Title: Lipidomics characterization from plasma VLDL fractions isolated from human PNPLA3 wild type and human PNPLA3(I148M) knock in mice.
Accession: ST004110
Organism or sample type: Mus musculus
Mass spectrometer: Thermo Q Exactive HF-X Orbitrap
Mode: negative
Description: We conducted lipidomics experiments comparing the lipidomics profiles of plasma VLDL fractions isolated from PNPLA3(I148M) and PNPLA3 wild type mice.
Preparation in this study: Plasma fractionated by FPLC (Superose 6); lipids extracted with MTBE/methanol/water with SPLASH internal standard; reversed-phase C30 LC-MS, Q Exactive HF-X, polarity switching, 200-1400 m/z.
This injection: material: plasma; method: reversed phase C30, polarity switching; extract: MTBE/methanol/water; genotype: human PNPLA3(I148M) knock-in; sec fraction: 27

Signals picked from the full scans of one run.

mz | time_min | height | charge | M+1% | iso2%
569.5142 | 20.82 | 1.3e5 | - | - | -
456.8981 | 20.82 | 1.1e5 | - | - | -
508.8947 | 20.82 | 8.0e4 | - | - | -
534.9304 | 20.84 | 7.7e4 | - | - | -
365.1350 | 20.84 | 7.2e4 | - | - | -
249.0091 | 20.85 | 1.7e5 | - | - | -
458.8948 | 20.85 | 1.1e5 | - | - | -
510.8822 | 20.85 | 7.9e4 | - | - | -
367.9068 | 20.87 | 1.1e5 | - | - | -
327.0927 | 20.87 | 9.0e4 | - | - | -
208.0724 | 20.87 | 8.3e4 | - | - | -
539.5052 | 20.87 | 7.5e4 | - | - | -
709.6469 | 20.88 | 1.0e5 | - | - | -
486.9517 | 20.88 | 1.0e5 | - | - | -
490.8585 | 20.88 | 8.4e4 | - | - | -
457.3889 | 20.88 | 8.3e4 | - | - | -
247.0940 | 20.88 | 8.1e4 | - | - | -
713.6195 | 20.88 | 7.1e4 | - | - | -
204.9701 | 20.90 | 1.1e5 | - | - | -
471.4044 | 20.90 | 7.0e4 | - | - | -
224.8460 | 20.91 | 1.5e5 | - | - | -
743.5958 | 20.91 | 9.8e4 | - | - | -
213.0990 | 20.91 | 8.6e4 | - | - | -
594.9637 | 20.93 | 9.0e4 | - | - | -
400.1086 | 20.93 | 8.9e4 | - | - | -
439.8889 | 20.93 | 8.8e4 | - | - | -
466.9450 | 20.93 | 8.5e4 | - | - | -
715.6137 | 20.93 | 7.6e4 | - | - | -
248.9385 | 20.94 | 2.9e5 | - | - | -
286.0270 | 20.94 | 8.1e4 | - | - | -
315.1422 | 20.94 | 7.2e4 | - | - | -
737.5807 | 20.94 | 7.1e4 | - | - | -
250.1597 | 20.96 | 9.5e4 | - | - | -
219.0983 | 20.96 | 8.9e4 | - | - | -
566.5601 | 20.96 | 8.0e4 | - | - | -
294.9823 | 20.97 | 2.4e5 | - | - | -
348.8699 | 20.97 | 1.6e5 | - | - | -
838.9480 | 20.97 | 1.1e5 | - | - | -
428.1015 | 20.97 | 1.0e5 | - | - | -
511.4739 | 20.97 | 9.7e4 | - | - | -
604.8511 | 20.97 | 8.6e4 | - | - | -
455.4114 | 20.99 | 1.1e5 | - | - | -
649.6514 | 20.99 | 8.1e4 | - | - | -
227.1151 | 20.99 | 7.2e4 | - | - | -
248.7294 | 21.00 | 1.2e5 | - | - | -
568.8924 | 21.00 | 7.2e4 | - | - | -
756.9453 | 21.02 | 9.7e4 | - | - | -
362.8760 | 21.02 | 7.9e4 | - | - | -
471.1464 | 21.02 | 7.2e4 | - | - | -
453.1360 | 21.02 | 6.9e4 | - | - | -
249.0229 | 21.03 | 9.9e4 | - | - | -
248.9451 | 21.06 | 2.8e5 | - | - | -
248.9493 | 21.08 | 2.9e5 | - | - | -
584.9065 | 21.08 | 1.2e5 | - | - | -
622.8613 | 21.08 | 7.6e4 | - | - | -
249.1153 | 21.09 | 8.4e4 | - | - | -
608.8462 | 21.09 | 8.3e4 | - | - | -
249.2140 | 21.09 | 8.3e4 | - | - | -
229.1078 | 21.09 | 7.2e4 | - | - | -
224.8434 | 21.11 | 1.4e5 | - | - | -
262.9895 | 21.11 | 1.1e5 | - | - | -
439.8887 | 21.11 | 7.9e4 | - | - | -
623.5993 | 21.13 | 9.3e4 | - | - | -
286.1161 | 21.13 | 9.1e4 | - | - | -
249.0504 | 21.15 | 3.3e5 | - | - | -
719.5874 | 21.15 | 9.7e4 | - | - | -
552.5448 | 21.15 | 7.5e4 | - | - | -
301.5284 | 21.15 | 7.3e4 | - | - | -
221.1542 | 21.16 | 9.3e4 | - | - | -
397.3688 | 21.16 | 8.7e4 | - | - | -
489.9305 | 21.16 | 8.7e4 | - | - | -
262.1236 | 21.16 | 8.2e4 | - | - | -
490.8587 | 21.16 | 7.9e4 | - | - | -
243.1027 | 21.18 | 9.2e4 | - | - | -
208.0493 | 21.18 | 7.7e4 | - | - | -
534.9299 | 21.18 | 7.1e4 | - | - | -
518.9159 | 21.19 | 3.3e5 | - | - | -
521.9144 | 21.19 | 1.7e5 | - | - | -
536.8641 | 21.19 | 1.6e5 | - | - | -
854.9613 | 21.19 | 1.1e5 | - | - | -
522.9112 | 21.19 | 1.1e5 | - | - | -
702.5879 | 21.19 | 1.0e5 | - | - | -
535.9352 | 21.19 | 8.8e4 | - | - | -
304.1264 | 21.19 | 7.3e4 | - | - | -
468.9418 | 21.21 | 2.4e5 | - | - | -
550.8800 | 21.21 | 1.9e5 | - | - | -
852.9642 | 21.21 | 1.6e5 | - | - | -
542.8553 | 21.21 | 1.2e5 | - | - | -
346.9972 | 21.21 | 1.0e5 | - | - | -
384.0837 | 21.21 | 1.0e5 | - | - | -
578.8696 | 21.21 | 9.6e4 | - | - | -
280.9313 | 21.21 | 9.3e4 | - | - | -
300.1318 | 21.21 | 8.5e4 | - | - | -
315.1425 | 21.21 | 7.6e4 | - | - | -
362.8762 | 21.21 | 7.2e4 | - | - | -
353.9548 | 21.22 | 2.3e5 | - | - | -
482.9578 | 21.22 | 1.7e5 | - | - | -
421.9423 | 21.22 | 1.3e5 | - | - | -
248.8294 | 21.22 | 1.3e5 | - | - | -
396.8915 | 21.22 | 9.9e4 | - | - | -
375.1641 | 21.22 | 9.2e4 | - | - | -
584.8407 | 21.22 | 8.5e4 | - | - | -
525.4713 | 21.22 | 8.3e4 | - | - | -
715.6145 | 21.22 | 8.0e4 | - | - | -
402.9849 | 21.22 | 7.6e4 | - | - | -
204.9700 | 21.24 | 1.3e5 | - | - | -
751.7180 | 21.24 | 1.3e5 | - | - | -
514.4549 | 21.24 | 1.1e5 | - | - | -
514.9214 | 21.24 | 1.1e5 | - | - | -
508.8940 | 21.24 | 9.9e4 | - | - | -
258.1214 | 21.24 | 9.7e4 | - | - | -
530.9344 | 21.24 | 8.9e4 | - | - | -
426.9513 | 21.24 | 8.9e4 | - | - | -
743.5962 | 21.24 | 8.6e4 | - | - | -
625.5776 | 21.24 | 8.5e4 | - | - | -
371.1689 | 21.24 | 8.2e4 | - | - | -
486.4237 | 21.24 | 7.7e4 | - | - | -
772.9585 | 21.25 | 2.3e5 | - | - | -
612.5642 | 21.25 | 2.1e5 | 1 | 35 | -
586.8381 | 21.25 | 1.3e5 | - | - | -
344.0908 | 21.25 | 9.1e4 | - | - | -
696.6585 | 21.25 | 8.6e4 | - | - | -
514.8937 | 21.25 | 7.4e4 | - | - | -
552.8772 | 21.26 | 2.8e5 | - | - | -
470.9391 | 21.26 | 2.4e5 | - | - | -
554.8735 | 21.26 | 2.3e5 | - | - | -
212.9877 | 21.26 | 1.2e5 | - | - | -
556.8718 | 21.26 | 1.1e5 | - | - | -
506.8721 | 21.26 | 8.6e4 | - | - | -
303.1317 | 21.26 | 8.2e4 | - | - | -
467.9482 | 21.28 | 1.3e5 | - | - | -
486.9520 | 21.28 | 9.3e4 | - | - | -
246.1211 | 21.28 | 8.9e4 | - | - | -
426.9852 | 21.28 | 8.2e4 | - | - | -
460.8921 | 21.28 | 7.7e4 | - | - | -
505.9036 | 21.28 | 7.5e4 | - | - | -
570.5171 | 21.28 | 7.5e4 | - | - | -
357.2273 | 21.28 | 7.2e4 | - | - | -
557.5028 | 21.28 | 7.1e4 | - | - | -
248.9972 | 21.29 | 3.2e5 | - | - | -
538.8610 | 21.29 | 2.5e5 | - | - | -
690.9555 | 21.29 | 2.1e5 | - | - | -
472.9361 | 21.29 | 1.5e5 | - | - | -
250.1596 | 21.29 | 1.2e5 | - | - | -
264.9343 | 21.29 | 1.2e5 | - | - | -
243.1173 | 21.29 | 9.5e4 | - | - | -
510.8818 | 21.29 | 8.9e4 | - | - | -
572.8232 | 21.29 | 8.7e4 | - | - | -
219.0983 | 21.29 | 7.8e4 | - | - | -
372.1268 | 21.29 | 7.7e4 | - | - | -
798.6068 | 21.31 | 9.7e4 | - | - | -
253.0891 | 21.31 | 8.2e4 | - | - | -
439.8888 | 21.31 | 7.6e4 | - | - | -
471.1464 | 21.32 | 6.9e4 | - | - | -
498.7853 | 21.34 | 1.4e5 | - | - | -
762.6021 | 21.35 | 1.4e5 | - | - | -
346.8722 | 21.37 | 3.3e5 | - | - | -
262.0752 | 21.37 | 1.7e5 | - | - | -
756.9454 | 21.37 | 7.7e4 | - | - | -
348.8699 | 21.38 | 2.7e5 | - | - | -
258.9163 | 21.38 | 1.4e5 | - | - | -
649.6514 | 21.38 | 8.0e4 | - | - | -
301.0763 | 21.38 | 7.5e4 | - | - | -
538.9259 | 21.38 | 7.1e4 | - | - | -
814.6018 | 21.40 | 1.4e5 | - | - | -
236.9298 | 21.40 | 1.2e5 | - | - | -
331.1129 | 21.40 | 7.7e4 | - | - | -
570.8903 | 21.41 | 1.3e5 | - | - | -
248.9493 | 21.43 | 2.5e5 | - | - | -
584.9063 | 21.43 | 9.1e4 | - | - | -
574.8846 | 21.43 | 7.5e4 | - | - | -
248.9367 | 21.44 | 1.6e5 | - | - | -
620.8648 | 21.44 | 1.1e5 | - | - | -
651.6307 | 21.44 | 1.0e5 | - | - | -
838.9484 | 21.44 | 9.2e4 | - | - | -
568.8921 | 21.44 | 7.5e4 | - | - | -
572.8876 | 21.46 | 1.1e5 | - | - | -
276.1037 | 21.46 | 1.0e5 | - | - | -
622.8616 | 21.46 | 9.7e4 | - | - | -
231.0487 | 21.46 | 7.9e4 | - | - | -
536.9293 | 21.47 | 9.9e4 | - | - | -
586.9036 | 21.47 | 9.5e4 | - | - | -
510.8821 | 21.48 | 8.7e4 | - | - | -
623.5991 | 21.50 | 9.6e4 | - | - | -
427.1561 | 21.50 | 9.1e4 | - | - | -
361.1487 | 21.50 | 8.8e4 | - | - | -
578.8694 | 21.52 | 9.9e4 | - | - | -
606.8489 | 21.52 | 9.7e4 | - | - | -
566.5604 | 21.52 | 7.6e4 | - | - | -
403.0931 | 21.53 | 1.9e5 | - | - | -
539.5052 | 21.53 | 1.0e5 | - | - | -
346.8722 | 21.55 | 2.6e5 | - | - | -
348.8699 | 21.55 | 2.0e5 | - | - | -
278.1109 | 21.55 | 1.2e5 | - | - | -
235.9193 | 21.55 | 8.7e4 | - | - | -
608.8464 | 21.55 | 7.4e4 | - | - | -
427.9716 | 21.56 | 3.2e5 | - | - | -
731.6230 | 21.56 | 1.1e5 | - | - | -
426.9855 | 21.56 | 9.4e4 | - | - | -
230.0413 | 21.56 | 9.0e4 | - | - | -
